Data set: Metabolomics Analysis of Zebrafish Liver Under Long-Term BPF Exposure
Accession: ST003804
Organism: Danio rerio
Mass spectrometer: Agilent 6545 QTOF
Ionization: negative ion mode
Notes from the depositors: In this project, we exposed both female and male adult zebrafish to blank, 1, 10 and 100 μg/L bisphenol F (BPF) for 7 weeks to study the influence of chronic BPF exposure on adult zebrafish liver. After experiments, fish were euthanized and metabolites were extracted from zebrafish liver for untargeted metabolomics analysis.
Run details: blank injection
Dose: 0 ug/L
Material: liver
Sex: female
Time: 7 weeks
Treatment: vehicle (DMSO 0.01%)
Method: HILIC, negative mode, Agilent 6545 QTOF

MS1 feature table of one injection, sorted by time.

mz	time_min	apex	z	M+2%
318.2	3.11	6.1e2	-	-
259.1	3.11	5.1e2	-	-
256.2	3.11	4.4e2	-	-
85.0	3.11	3.8e2	-	-
391.1	3.13	7.2e2	-	-
247.5	3.13	5.4e2	-	-
449.2	3.13	5.0e2	-	-
601.2	3.13	2.8e2	-	-
136.0	3.16	3.5e2	-	-
81.0	3.16	2.7e2	-	-
503.0	3.18	4.1e2	-	-
210.9	3.18	4.0e2	-	-
276.9	3.18	2.8e2	-	-
599.0	3.19	3.8e2	-	-
273.1	3.19	3.4e2	-	-
171.0	3.21	5.6e2	-	-
233.0	3.21	3.9e2	-	-
520.8	3.21	3.1e2	-	-
462.1	3.21	3.0e2	-	-
424.0	3.21	2.8e2	-	-
587.2	3.21	2.8e2	-	-
456.8	3.21	2.5e2	-	-
329.2	3.23	6.4e2	-	-
157.1	3.23	4.6e2	-	-
261.6	3.23	4.3e2	-	-
237.1	3.24	6.4e2	-	-
596.8	3.24	3.4e2	-	-
106.0	3.24	2.8e2	-	-
535.1	3.26	2.7e2	-	-
384.0	3.28	5.1e2	-	-
439.9	3.28	4.1e2	-	-
101.1	3.28	4.1e2	-	-
385.0	3.28	3.8e2	-	-
411.1	3.28	3.3e2	-	-
93.0	3.28	2.9e2	-	-
413.9	3.31	5.7e2	-	-
157.1	3.31	4.2e2	-	-
441.9	3.31	2.8e2	-	-
370.0	3.33	5.1e2	-	-
519.8	3.34	3.5e2	-	-
85.0	3.36	3.7e2	-	-
395.9	3.38	5.7e2	-	-
326.1	3.38	5.7e2	-	-
517.9	3.39	5.0e2	-	-
473.8	3.41	6.8e2	-	-
103.0	3.41	4.9e2	-	-
180.0	3.41	4.4e2	-	-
258.1	3.41	4.2e2	-	-
173.0	3.41	3.4e2	-	-
456.8	3.41	2.8e2	-	-
135.0	3.43	5.3e2	-	-
663.2	3.43	5.2e2	-	-
80.0	3.43	3.5e2	-	-
287.0	3.44	3.3e2	-	-
143.1	3.46	5.9e2	-	-
322.1	3.46	4.7e2	-	-
157.1	3.46	4.1e2	-	-
278.1	3.46	4.1e2	-	-
411.1	3.46	2.7e2	-	-
221.1	3.46	2.7e2	-	-
237.1	3.51	6.2e2	-	-
399.1	3.51	4.5e2	-	-
398.9	3.51	4.1e2	-	-
87.0	3.51	3.5e2	-	-
271.0	3.53	4.7e2	-	-
289.0	3.53	3.9e2	-	-
470.0	3.53	3.4e2	-	-
292.9	3.54	6.8e2	-	-
193.1	3.54	6.0e2	-	-
410.1	3.54	5.1e2	-	-
424.0	3.54	4.2e2	-	-
157.1	3.54	4.1e2	-	-
101.0	3.54	3.4e2	-	-
393.1	3.56	5.3e2	-	-
392.1	3.56	4.2e2	-	-
394.1	3.56	2.9e2	-	-
314.1	3.58	7.3e2	-	-
417.2	3.58	5.2e2	-	-
258.1	3.58	4.7e2	-	-
370.9	3.59	4.2e2	-	-
399.3	3.59	3.5e2	-	-
492.9	3.61	5.2e2	-	-
159.0	3.61	3.3e2	-	-
416.9	3.63	4.9e2	-	-
87.0	3.63	4.3e2	-	-
274.1	3.63	3.0e2	-	-
441.9	3.63	2.6e2	-	-
359.0	3.64	6.5e2	-	-
106.0	3.64	2.8e2	-	-
187.1	3.66	2.7e2	-	-
281.0	3.68	7.1e2	-	-
87.0	3.69	4.8e2	-	-
244.1	3.69	4.7e2	-	-
351.1	3.71	3.4e2	-	-
229.0	3.74	6.1e2	-	-
101.1	3.74	3.6e2	-	-
270.1	3.76	4.4e2	-	-
380.9	3.76	3.6e2	-	-
238.0	3.76	3.2e2	-	-
430.1	3.76	2.8e2	-	-
344.0	3.78	6.5e2	-	-
143.1	3.78	4.3e2	-	-
365.0	3.78	3.4e2	-	-
374.0	3.79	3.5e2	-	-
503.2	3.79	2.6e2	-	-
87.0	3.81	4.7e2	-	-
352.1	3.81	4.6e2	-	-
326.0	3.81	4.3e2	-	-
92.0	3.81	3.9e2	-	-
80.0	3.81	2.8e2	-	-
408.1	3.83	7.0e2	-	-
251.0	3.83	5.3e2	-	-
469.0	3.83	4.2e2	-	-
272.9	3.83	3.7e2	-	-
329.0	3.84	5.5e2	-	-
372.0	3.84	5.1e2	-	-
71.0	3.84	4.5e2	-	-
347.0	3.84	3.1e2	-	-
295.0	3.88	5.5e2	-	-
143.1	3.88	5.3e2	-	-
140.1	3.88	3.2e2	-	-
450.9	3.89	5.0e2	-	-
347.0	3.89	3.5e2	-	-
545.9	3.89	3.2e2	-	-
102.0	3.89	2.8e2	-	-
229.1	3.91	3.3e2	-	-
85.0	3.93	5.9e2	-	-
190.0	3.93	4.9e2	-	-
215.1	3.93	4.1e2	-	-
329.1	3.94	5.3e2	-	-
423.2	3.94	4.5e2	-	-
136.0	3.94	2.9e2	-	-
338.1	3.96	3.3e2	-	-
165.1	3.98	6.2e2	-	-
101.0	3.99	3.1e2	-	-
260.1	3.99	3.1e2	-	-
124.0	4.01	4.2e2	-	-
269.1	4.01	3.6e2	-	-
343.1	4.01	3.1e2	-	-
352.2	4.04	4.5e2	-	-
304.2	4.04	4.1e2	-	-
212.1	4.04	4.0e2	-	-
184.1	4.04	3.6e2	-	-
125.9	4.04	3.1e2	-	-
134.1	4.06	5.8e2	-	-
157.1	4.09	4.2e2	-	-
318.1	4.09	4.0e2	-	-
226.1	4.13	4.5e2	-	-
353.2	4.13	4.1e2	-	-
674.3	4.13	4.1e2	-	-
322.1	4.13	3.4e2	-	-
140.1	4.13	2.5e2	-	-
311.2	4.14	3.7e2	-	-
208.9	4.14	2.7e2	-	-
501.1	4.16	2.9e2	-	-
144.1	4.18	6.5e2	-	-
204.1	4.18	5.8e2	-	-
535.2	4.18	3.7e2	-	-
707.3	4.18	3.3e2	-	-
221.5	4.19	4.5e2	-	-
393.1	4.19	4.3e2	-	-
188.1	4.19	4.2e2	-	-
470.2	4.19	3.2e2	-	-
87.0	4.21	3.5e2	-	-
448.0	4.21	3.3e2	-	-
373.0	4.23	3.5e2	-	-
623.0	4.25	4.3e2	-	-
101.0	4.25	2.6e2	-	-
272.9	4.30	3.1e2	-	-
332.1	4.30	2.9e2	-	-
335.9	4.31	5.8e2	-	-
105.9	4.31	3.6e2	-	-
209.0	4.31	3.2e2	-	-
187.0	4.33	3.9e2	-	-
492.9	4.33	3.1e2	-	-
293.1	4.35	4.7e2	-	-
537.7	4.36	5.8e2	-	-
518.8	4.38	4.0e2	-	-
346.1	4.40	3.9e2	-	-
89.0	4.43	3.8e2	-	-
335.1	4.46	5.5e2	-	-
668.3	4.46	4.2e2	-	-
256.1	4.46	3.2e2	-	-
325.0	4.46	3.0e2	-	-
454.9	4.48	2.9e2	-	-
242.1	4.50	2.7e2	-	-
306.9	4.51	3.5e2	-	-
101.0	4.51	3.2e2	-	-
728.2	4.53	3.6e2	-	-
378.9	4.55	5.2e2	-	-
315.0	4.56	5.7e2	-	-
328.0	4.56	3.7e2	-	-
360.1	4.58	4.9e2	-	-
247.1	4.60	4.1e2	-	-
301.2	4.60	4.0e2	-	-
375.1	4.60	3.7e2	-	-
184.1	4.61	5.7e2	-	-
189.5	4.61	5.5e2	-	-
107.0	4.61	3.6e2	-	-
302.0	4.63	6.2e2	-	-
